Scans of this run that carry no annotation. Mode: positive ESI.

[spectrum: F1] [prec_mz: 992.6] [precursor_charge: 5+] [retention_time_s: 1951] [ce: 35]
[700.9, 0.309]
[764.6, 1.000]
[821.1, 0.592]
[849.3, 0.322]
[944.6, 0.375]
[949.1, 0.504]
[1074.5, 0.344]
[1104.7, 0.513]
[1105.7, 0.383]
[1107.2, 0.887]
[1145.0, 0.443]
[1236.3, 0.679]
[1274.1, 0.406]
[1376.8, 0.345]

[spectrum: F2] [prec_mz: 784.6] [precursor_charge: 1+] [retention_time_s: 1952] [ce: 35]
[328.3, 0.135]
[442.0, 0.158]
[470.7, 0.205]
[502.2, 0.254]
[504.3, 1.000]
[520.1, 0.147]
[522.2, 0.457]
[601.4, 0.644]
[643.4, 0.691]
[700.2, 0.211]
[726.8, 0.211]
[735.9, 0.176]
[752.2, 0.157]
[775.3, 0.202]

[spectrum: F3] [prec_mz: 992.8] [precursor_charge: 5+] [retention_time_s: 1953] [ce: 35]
[700.4, 0.264]
[755.7, 0.380]
[764.9, 0.363]
[820.9, 0.451]
[918.3, 0.284]
[944.8, 0.409]
[949.2, 0.404]
[1031.7, 0.312]
[1048.2, 0.782]
[1064.6, 0.726]
[1104.7, 1.000]
[1107.2, 0.433]
[1207.3, 0.698]
[1273.9, 0.432]

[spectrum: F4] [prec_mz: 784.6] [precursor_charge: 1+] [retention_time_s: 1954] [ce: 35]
[502.6, 0.956]
[504.4, 0.348]
[520.4, 0.346]
[522.2, 1.000]
[553.2, 0.528]
[553.9, 0.302]
[570.6, 0.148]
[576.4, 0.129]
[601.2, 0.276]
[621.9, 0.345]
[715.2, 0.315]
[738.0, 0.302]
[765.4, 0.304]
[770.9, 0.554]

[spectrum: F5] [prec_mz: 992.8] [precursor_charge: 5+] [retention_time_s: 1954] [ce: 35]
[764.5, 0.432]
[821.0, 0.338]
[918.3, 0.283]
[944.8, 0.384]
[949.1, 0.266]
[1048.3, 0.439]
[1064.9, 0.318]
[1104.8, 1.000]
[1105.7, 0.255]
[1107.6, 0.357]
[1145.1, 0.263]
[1235.9, 0.341]
[1274.0, 0.444]
[1376.8, 0.402]

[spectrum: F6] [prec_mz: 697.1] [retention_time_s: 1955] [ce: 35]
[260.2, 0.076]
[330.1, 0.113]
[335.0, 0.025]
[345.1, 1.000]
[353.1, 0.124]
[516.5, 0.037]

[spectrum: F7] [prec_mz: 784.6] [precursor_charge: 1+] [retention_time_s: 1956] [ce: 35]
[342.3, 0.245]
[378.3, 0.189]
[502.2, 0.503]
[504.2, 0.471]
[520.2, 1.000]
[521.9, 0.095]
[522.6, 0.353]
[561.8, 0.333]
[629.2, 0.223]
[643.8, 0.422]
[687.4, 0.093]
[726.0, 0.143]
[755.5, 0.304]
[766.6, 0.098]

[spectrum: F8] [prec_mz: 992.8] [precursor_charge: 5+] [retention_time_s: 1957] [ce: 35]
[700.5, 0.382]
[764.2, 0.290]
[878.0, 0.438]
[918.4, 0.297]
[944.4, 0.466]
[949.0, 0.513]
[1048.5, 0.696]
[1064.7, 0.404]
[1104.5, 1.000]
[1105.2, 0.477]
[1107.3, 0.585]
[1145.3, 0.424]
[1189.1, 0.310]
[1376.4, 0.285]

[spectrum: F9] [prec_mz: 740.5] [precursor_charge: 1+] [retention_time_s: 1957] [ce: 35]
[599.5, 1.000]

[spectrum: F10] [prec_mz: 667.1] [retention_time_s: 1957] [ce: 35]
[230.1, 0.038]
[241.2, 0.028]
[243.2, 0.024]
[259.2, 0.030]
[269.1, 0.080]
[287.2, 0.024]
[305.0, 0.024]
[323.1, 0.116]
[330.1, 0.090]
[345.1, 1.000]

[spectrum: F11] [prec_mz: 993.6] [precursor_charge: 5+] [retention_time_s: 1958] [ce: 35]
[700.7, 0.413]
[764.7, 0.436]
[821.3, 0.463]
[918.4, 0.366]
[945.3, 0.385]
[949.3, 0.495]
[1048.3, 0.680]
[1049.3, 0.623]
[1104.9, 0.745]
[1105.7, 1.000]
[1107.7, 0.637]
[1145.3, 0.410]
[1274.9, 0.451]
[1376.8, 0.480]

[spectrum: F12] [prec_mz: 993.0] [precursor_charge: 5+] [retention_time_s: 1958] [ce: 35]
[666.2, 0.195]
[700.6, 0.428]
[755.9, 0.159]
[764.5, 0.284]
[918.1, 0.341]
[935.1, 0.201]
[944.6, 0.285]
[949.2, 0.256]
[1048.2, 0.785]
[1104.7, 1.000]
[1187.7, 0.352]
[1235.6, 0.188]
[1236.6, 0.165]
[1376.3, 0.220]

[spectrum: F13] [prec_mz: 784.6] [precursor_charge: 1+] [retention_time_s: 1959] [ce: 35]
[414.8, 0.478]
[424.8, 0.487]
[502.6, 0.258]
[504.3, 0.560]
[520.5, 1.000]
[522.6, 0.244]
[621.8, 0.806]
[643.3, 0.148]
[686.5, 0.186]
[702.7, 0.287]
[708.7, 0.272]
[738.2, 0.150]
[738.9, 0.289]
[766.3, 0.759]

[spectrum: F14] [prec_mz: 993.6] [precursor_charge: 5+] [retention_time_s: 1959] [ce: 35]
[700.6, 0.382]
[764.7, 0.517]
[821.1, 0.337]
[945.3, 0.492]
[949.7, 0.374]
[1048.7, 0.618]
[1065.6, 0.365]
[1105.0, 1.000]
[1105.8, 0.630]
[1107.6, 0.500]
[1236.8, 0.414]
[1274.9, 0.390]
[1376.8, 0.406]
[1377.8, 0.460]

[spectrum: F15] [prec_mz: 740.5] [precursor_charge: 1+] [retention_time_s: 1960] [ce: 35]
[599.5, 1.000]

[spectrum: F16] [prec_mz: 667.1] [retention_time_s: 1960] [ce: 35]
[230.0, 0.057]
[241.1, 0.029]
[243.2, 0.022]
[259.1, 0.025]
[269.1, 0.064]
[305.0, 0.027]
[323.1, 0.104]
[330.1, 0.119]
[345.1, 1.000]

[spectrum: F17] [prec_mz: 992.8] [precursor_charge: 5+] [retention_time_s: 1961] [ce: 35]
[700.3, 0.312]
[764.6, 0.566]
[821.2, 0.512]
[934.8, 0.339]
[944.7, 0.640]
[1048.4, 0.424]
[1065.0, 0.535]
[1104.5, 0.366]
[1105.3, 1.000]
[1107.4, 0.688]
[1145.1, 0.418]
[1235.9, 0.374]
[1274.4, 0.447]
[1376.9, 0.487]

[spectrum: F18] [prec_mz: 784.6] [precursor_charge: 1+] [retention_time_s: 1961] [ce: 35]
[441.1, 0.310]
[491.4, 0.351]
[502.2, 0.902]
[504.2, 1.000]
[520.2, 0.161]
[522.2, 0.968]
[570.2, 0.140]
[601.6, 0.270]
[643.5, 0.646]
[707.3, 0.161]
[737.1, 0.837]
[751.5, 0.651]
[766.6, 0.831]
[767.2, 0.289]

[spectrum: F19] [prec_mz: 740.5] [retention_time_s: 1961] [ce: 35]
[599.4, 1.000]

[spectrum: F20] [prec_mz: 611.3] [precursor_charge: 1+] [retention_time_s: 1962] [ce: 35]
[195.1, 0.162]
[367.2, 0.099]
[369.2, 0.079]
[370.2, 0.084]
[397.2, 0.371]
[398.2, 0.674]
[399.3, 0.825]
[436.1, 0.082]
[437.1, 0.094]
[438.2, 0.117]
[448.2, 0.166]
[449.2, 0.666]
[450.2, 1.000]
[579.3, 0.407]

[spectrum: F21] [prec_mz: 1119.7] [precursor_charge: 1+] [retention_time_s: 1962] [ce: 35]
[596.6, 0.935]
[627.3, 0.459]
[776.5, 0.754]
[957.1, 0.249]
[971.5, 0.935]
[973.4, 1.000]
[1066.3, 0.952]
[1102.7, 0.336]

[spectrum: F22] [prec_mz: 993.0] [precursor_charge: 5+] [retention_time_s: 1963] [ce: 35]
[700.3, 0.902]
[764.7, 0.541]
[821.3, 0.400]
[944.8, 0.586]
[949.2, 0.445]
[1031.9, 0.561]
[1048.7, 0.329]
[1065.1, 0.322]
[1104.6, 0.708]
[1105.4, 0.812]
[1107.4, 1.000]
[1114.6, 0.401]
[1273.9, 0.355]
[1376.7, 0.518]

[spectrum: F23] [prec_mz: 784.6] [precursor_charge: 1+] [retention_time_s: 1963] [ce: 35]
[331.4, 0.110]
[450.3, 0.143]
[453.3, 0.101]
[502.3, 0.258]
[504.3, 1.000]
[520.3, 0.459]
[522.5, 0.514]
[555.0, 0.108]
[604.5, 0.115]
[621.2, 0.177]
[622.9, 0.178]
[674.8, 0.207]
[736.7, 0.279]
[738.2, 0.130]

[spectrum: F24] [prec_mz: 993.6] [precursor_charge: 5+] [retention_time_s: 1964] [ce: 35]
[700.7, 0.525]
[764.7, 0.685]
[821.2, 0.537]
[945.3, 0.491]
[949.3, 0.638]
[1048.4, 0.817]
[1049.2, 0.758]
[1065.3, 0.624]
[1104.9, 1.000]
[1105.5, 0.854]
[1107.5, 0.534]
[1236.4, 0.473]
[1274.7, 0.741]
[1377.1, 0.660]

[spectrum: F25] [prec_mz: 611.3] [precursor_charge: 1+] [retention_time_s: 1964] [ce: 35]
[195.1, 0.120]
[236.3, 0.091]
[366.2, 0.091]
[367.2, 0.108]
[370.2, 0.101]
[397.2, 0.380]
[398.2, 0.719]
[399.3, 0.855]
[437.1, 0.096]
[438.2, 0.107]
[448.2, 0.191]
[449.2, 0.765]
[450.2, 1.000]
[579.3, 0.410]

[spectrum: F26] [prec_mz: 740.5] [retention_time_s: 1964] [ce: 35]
[599.4, 1.000]

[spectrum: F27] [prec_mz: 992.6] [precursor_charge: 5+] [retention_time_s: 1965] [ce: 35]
[700.6, 0.460]
[764.7, 0.620]
[820.8, 0.361]
[944.8, 0.344]
[949.2, 0.543]
[1048.3, 0.806]
[1064.8, 0.425]
[1104.9, 1.000]
[1107.1, 0.327]
[1144.8, 0.422]
[1236.4, 0.377]
[1273.9, 0.332]
[1376.6, 0.427]
[1377.4, 0.470]

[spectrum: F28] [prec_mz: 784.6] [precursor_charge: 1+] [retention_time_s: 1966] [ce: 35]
[327.1, 0.067]
[502.2, 1.000]
[504.5, 0.693]
[505.2, 0.137]
[522.4, 0.838]
[567.0, 0.087]
[572.1, 0.310]
[585.5, 0.118]
[599.2, 0.164]
[606.2, 0.519]
[623.1, 0.057]
[664.6, 0.103]
[766.0, 0.061]

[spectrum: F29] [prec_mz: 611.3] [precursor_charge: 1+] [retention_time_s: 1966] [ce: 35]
[195.2, 0.128]
[196.1, 0.085]
[366.3, 0.090]
[367.2, 0.102]
[370.2, 0.085]
[397.2, 0.427]
[398.2, 0.738]
[399.3, 0.942]
[437.1, 0.096]
[438.2, 0.140]
[448.1, 0.216]
[449.2, 0.851]
[450.2, 1.000]
[579.1, 0.546]

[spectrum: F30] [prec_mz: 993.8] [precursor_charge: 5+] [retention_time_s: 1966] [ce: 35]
[700.7, 0.502]
[765.1, 0.640]
[821.2, 0.441]
[935.0, 0.488]
[945.2, 0.786]
[949.4, 0.442]
[1048.8, 1.000]
[1104.9, 0.962]
[1105.6, 0.499]
[1106.3, 0.594]
[1108.0, 0.934]
[1236.3, 0.447]
[1274.4, 0.610]
[1377.8, 0.650]

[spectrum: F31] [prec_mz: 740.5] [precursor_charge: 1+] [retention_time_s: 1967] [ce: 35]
[599.4, 1.000]

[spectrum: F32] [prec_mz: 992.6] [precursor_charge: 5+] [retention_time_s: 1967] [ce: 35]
[700.7, 0.468]
[736.7, 0.420]
[821.6, 0.456]
[911.8, 0.419]
[934.6, 0.377]
[949.0, 0.419]
[1048.2, 0.413]
[1065.1, 0.367]
[1104.5, 0.920]
[1105.2, 1.000]
[1107.3, 0.639]
[1144.8, 0.747]
[1274.0, 0.390]
[1376.6, 0.400]

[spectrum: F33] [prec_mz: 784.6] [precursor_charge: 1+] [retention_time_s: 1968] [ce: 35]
[307.5, 0.242]
[502.4, 1.000]
[504.3, 0.122]
[520.6, 0.205]
[599.5, 0.141]
[613.4, 0.083]
[620.0, 0.074]
[622.3, 0.238]
[652.1, 0.284]
[667.7, 0.165]
[692.6, 0.093]
[713.6, 0.242]
[765.4, 0.157]

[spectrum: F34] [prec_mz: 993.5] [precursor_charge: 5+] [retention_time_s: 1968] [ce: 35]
[764.7, 0.572]
[821.2, 0.426]
[945.2, 0.643]
[949.4, 0.384]
[1048.7, 1.000]
[1065.1, 0.539]
[1104.9, 0.848]
[1105.7, 0.690]
[1107.3, 0.663]
[1108.2, 0.464]
[1145.2, 0.377]
[1236.8, 0.396]
[1274.1, 0.459]
[1377.7, 0.371]

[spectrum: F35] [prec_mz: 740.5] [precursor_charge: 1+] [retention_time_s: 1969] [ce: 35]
[599.4, 1.000]

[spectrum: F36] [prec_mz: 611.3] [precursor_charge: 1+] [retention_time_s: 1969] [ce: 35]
[195.1, 0.143]
[196.1, 0.102]
[365.2, 0.108]
[367.3, 0.120]
[369.3, 0.102]
[370.2, 0.119]
[397.3, 0.412]
[398.3, 0.804]
[399.3, 0.857]
[438.2, 0.131]
[448.2, 0.215]
[449.3, 0.746]
[450.3, 1.000]
[579.3, 0.385]

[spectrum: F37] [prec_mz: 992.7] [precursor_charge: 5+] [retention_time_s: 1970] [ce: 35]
[700.6, 0.306]
[764.6, 0.343]
[944.6, 0.514]
[949.5, 0.433]
[1048.4, 0.527]
[1104.8, 1.000]
[1105.6, 0.285]
[1107.2, 0.631]
[1145.2, 0.314]
[1236.2, 0.286]
[1274.0, 0.474]
[1274.7, 0.258]
[1376.5, 0.420]
[1377.3, 0.268]

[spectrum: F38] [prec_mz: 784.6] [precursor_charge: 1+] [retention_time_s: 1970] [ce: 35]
[258.3, 0.119]
[348.3, 0.186]
[485.4, 0.129]
[502.3, 1.000]
[520.1, 0.382]
[553.3, 0.130]
[558.6, 0.186]
[601.6, 0.103]
[635.4, 0.185]
[644.1, 0.435]
[664.6, 0.118]
[703.4, 0.106]
[738.5, 0.144]
[762.0, 0.371]

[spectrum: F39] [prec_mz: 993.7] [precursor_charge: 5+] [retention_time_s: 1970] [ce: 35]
[700.5, 0.692]
[764.7, 0.888]
[821.2, 0.551]
[945.0, 0.833]
[949.3, 0.562]
[1048.4, 0.861]
[1049.3, 0.774]
[1065.4, 0.552]
[1104.9, 1.000]
[1105.6, 0.786]
[1107.4, 0.722]
[1108.1, 0.786]
[1274.9, 0.701]
[1377.4, 0.753]

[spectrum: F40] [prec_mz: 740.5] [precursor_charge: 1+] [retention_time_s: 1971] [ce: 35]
[599.3, 1.000]

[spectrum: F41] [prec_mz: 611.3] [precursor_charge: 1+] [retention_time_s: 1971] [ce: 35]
[195.2, 0.141]
[236.2, 0.088]
[365.2, 0.092]
[366.2, 0.107]
[397.2, 0.334]
[398.2, 0.684]
[399.2, 0.925]
[437.2, 0.150]
[438.2, 0.128]
[448.5, 0.304]
[449.3, 0.618]
[450.3, 1.000]
[578.5, 0.115]
[579.3, 0.428]

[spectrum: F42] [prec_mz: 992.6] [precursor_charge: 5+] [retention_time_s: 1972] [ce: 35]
[700.6, 0.658]
[764.5, 0.348]
[821.3, 0.334]
[949.3, 0.283]
[1048.3, 0.655]
[1064.8, 0.479]
[1104.7, 1.000]
[1105.5, 0.369]
[1107.0, 0.396]
[1145.1, 0.379]
[1188.0, 0.283]
[1189.0, 0.390]
[1274.3, 0.512]
[1376.8, 0.668]

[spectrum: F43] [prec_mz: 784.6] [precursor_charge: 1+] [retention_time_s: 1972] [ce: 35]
[258.3, 0.079]
[300.4, 0.105]
[502.1, 1.000]
[502.9, 0.074]
[504.3, 0.745]
[520.2, 0.239]
[522.2, 0.229]
[601.7, 0.128]
[609.5, 0.077]
[610.1, 0.081]
[727.1, 0.365]
[743.0, 0.078]
[767.5, 0.045]

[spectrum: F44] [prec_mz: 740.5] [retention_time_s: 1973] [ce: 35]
[599.4, 1.000]

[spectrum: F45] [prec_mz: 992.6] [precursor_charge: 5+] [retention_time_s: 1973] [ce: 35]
[347.2, 0.231]
[665.1, 0.324]
[700.7, 1.000]
[764.6, 0.658]
[797.6, 0.168]
[862.2, 0.098]
[878.7, 0.292]
[944.4, 0.845]
[1069.3, 0.364]
[1171.5, 0.527]
[1187.6, 0.347]

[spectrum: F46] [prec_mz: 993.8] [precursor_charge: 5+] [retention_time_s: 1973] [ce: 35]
[700.6, 0.375]
[764.6, 0.418]
[821.3, 0.384]
[945.3, 0.536]
[949.7, 0.478]
[1048.4, 0.482]
[1049.2, 0.400]
[1105.3, 1.000]
[1106.2, 0.347]
[1107.4, 0.412]
[1108.2, 0.659]
[1274.4, 0.499]
[1377.1, 0.399]
[1377.9, 0.363]

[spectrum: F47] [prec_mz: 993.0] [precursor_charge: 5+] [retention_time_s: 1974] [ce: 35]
[700.5, 0.260]
[764.4, 0.346]
[820.9, 0.340]
[892.4, 0.377]
[905.9, 0.248]
[912.3, 0.334]
[949.2, 0.297]
[1047.9, 0.235]
[1048.5, 0.550]
[1104.9, 1.000]
[1188.8, 0.479]
[1235.8, 0.352]
[1273.7, 0.238]
[1376.8, 0.326]

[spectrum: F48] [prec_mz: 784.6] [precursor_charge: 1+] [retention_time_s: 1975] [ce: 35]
[314.7, 0.213]
[455.3, 0.298]
[487.6, 0.411]
[502.1, 1.000]
[520.4, 0.427]
[522.3, 0.280]
[567.1, 0.538]
[621.6, 0.231]
[643.9, 0.270]
[678.1, 0.330]
[724.8, 0.261]
[734.7, 0.197]
[738.0, 0.270]
[741.6, 0.169]

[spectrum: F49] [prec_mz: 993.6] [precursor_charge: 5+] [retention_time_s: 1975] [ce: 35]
[700.7, 0.520]
[764.6, 0.474]
[821.5, 0.403]
[911.9, 0.344]
[945.4, 0.551]
[949.2, 0.359]
[950.2, 0.346]
[1048.4, 0.740]
[1049.1, 0.346]
[1105.0, 1.000]
[1105.8, 0.944]
[1107.8, 0.606]
[1274.9, 0.435]
[1377.4, 0.531]

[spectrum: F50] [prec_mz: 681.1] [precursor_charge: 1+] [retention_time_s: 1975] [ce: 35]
[323.0, 0.062]
[344.2, 0.073]
[359.1, 1.000]

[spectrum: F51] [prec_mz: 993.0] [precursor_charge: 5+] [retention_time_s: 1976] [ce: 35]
[700.6, 0.572]
[944.5, 0.422]
[949.3, 1.000]
[1048.2, 0.716]
[1104.7, 0.762]
[1105.6, 0.715]
[1144.7, 0.583]
[1187.3, 0.630]
[1236.1, 0.783]
[1246.0, 0.376]
[1273.9, 0.924]
[1367.8, 0.351]
[1376.2, 0.377]
[1377.0, 0.478]

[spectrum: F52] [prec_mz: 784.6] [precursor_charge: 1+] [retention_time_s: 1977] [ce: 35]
[443.6, 0.314]
[502.2, 0.568]
[504.5, 1.000]
[520.3, 0.630]
[522.2, 0.501]
[570.6, 0.484]
[613.0, 0.176]
[709.4, 0.323]
[738.3, 0.534]
[740.3, 0.324]
[752.4, 0.189]
[759.1, 0.181]
[766.2, 0.254]
[766.9, 0.250]

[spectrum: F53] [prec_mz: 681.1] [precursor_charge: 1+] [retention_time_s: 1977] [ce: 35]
[323.1, 0.071]
[344.1, 0.087]
[359.1, 1.000]

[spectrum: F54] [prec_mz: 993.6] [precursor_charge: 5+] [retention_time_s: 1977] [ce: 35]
[700.6, 0.430]
[765.2, 0.583]
[821.1, 0.340]
[945.2, 0.702]
[949.7, 0.537]
[1048.4, 0.738]
[1049.3, 0.460]
[1104.9, 1.000]
[1105.8, 0.746]
[1108.0, 0.676]
[1236.8, 0.557]
[1274.4, 0.517]
[1376.8, 0.438]
[1377.6, 0.557]

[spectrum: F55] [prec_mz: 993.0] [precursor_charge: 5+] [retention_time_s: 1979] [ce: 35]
[700.6, 1.000]
[764.6, 0.835]
[821.3, 0.355]
[911.5, 0.390]
[934.5, 0.434]
[944.7, 0.918]
[949.0, 0.604]
[949.6, 0.393]
[1048.5, 0.557]
[1104.8, 0.954]
[1107.3, 0.617]
[1204.5, 0.400]
[1274.6, 0.494]
[1376.4, 0.366]

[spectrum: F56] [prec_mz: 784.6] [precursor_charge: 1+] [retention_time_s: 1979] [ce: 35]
[269.2, 0.155]
[439.5, 0.093]
[448.5, 0.463]
[502.4, 1.000]
[504.4, 0.735]
[520.5, 0.607]
[522.4, 0.827]
[570.3, 0.280]
[637.4, 0.226]
[653.4, 0.309]
[721.0, 0.137]
[724.9, 0.124]
[742.9, 0.431]
[749.9, 0.334]

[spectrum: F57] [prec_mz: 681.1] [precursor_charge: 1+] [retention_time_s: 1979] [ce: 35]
[323.2, 0.067]
[344.0, 0.077]
[359.1, 1.000]

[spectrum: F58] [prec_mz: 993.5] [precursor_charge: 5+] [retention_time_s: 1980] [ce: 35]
[764.8, 0.623]
[821.2, 0.374]
[935.5, 0.380]
[945.1, 0.543]
[949.5, 0.353]
[1048.8, 0.634]
[1065.7, 0.379]
[1104.9, 1.000]
[1105.8, 0.683]
[1107.7, 0.502]
[1145.4, 0.431]
[1236.8, 0.390]
[1274.5, 0.566]
[1377.4, 0.538]

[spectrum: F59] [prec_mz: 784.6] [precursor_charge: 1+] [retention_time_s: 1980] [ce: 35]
[351.6, 0.047]
[362.2, 0.149]
[454.4, 0.282]
[502.3, 0.477]
[504.5, 0.521]
[520.3, 0.455]
[522.3, 1.000]
[548.5, 0.114]
[551.2, 0.113]
[569.7, 0.077]
[601.5, 0.080]
[647.4, 0.108]
[746.6, 0.164]
[766.3, 0.227]

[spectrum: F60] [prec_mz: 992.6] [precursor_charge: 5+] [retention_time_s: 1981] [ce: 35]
[700.3, 0.342]
[764.6, 0.792]
[944.6, 0.334]
[949.2, 0.347]
[1048.3, 0.707]
[1065.2, 0.319]
[1104.8, 1.000]
[1105.6, 0.304]
[1107.4, 0.710]
[1207.8, 0.298]
[1235.9, 0.340]
[1273.8, 0.401]
[1376.5, 0.526]
[1377.2, 0.463]

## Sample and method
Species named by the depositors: Spinacia oleracea
Mass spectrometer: LTQ-FT (Thermo Fisher Scientific)
Sample: organism: Spinacia oleracea; cultivar: Kurohaminstarland; tissue: leaf
Project: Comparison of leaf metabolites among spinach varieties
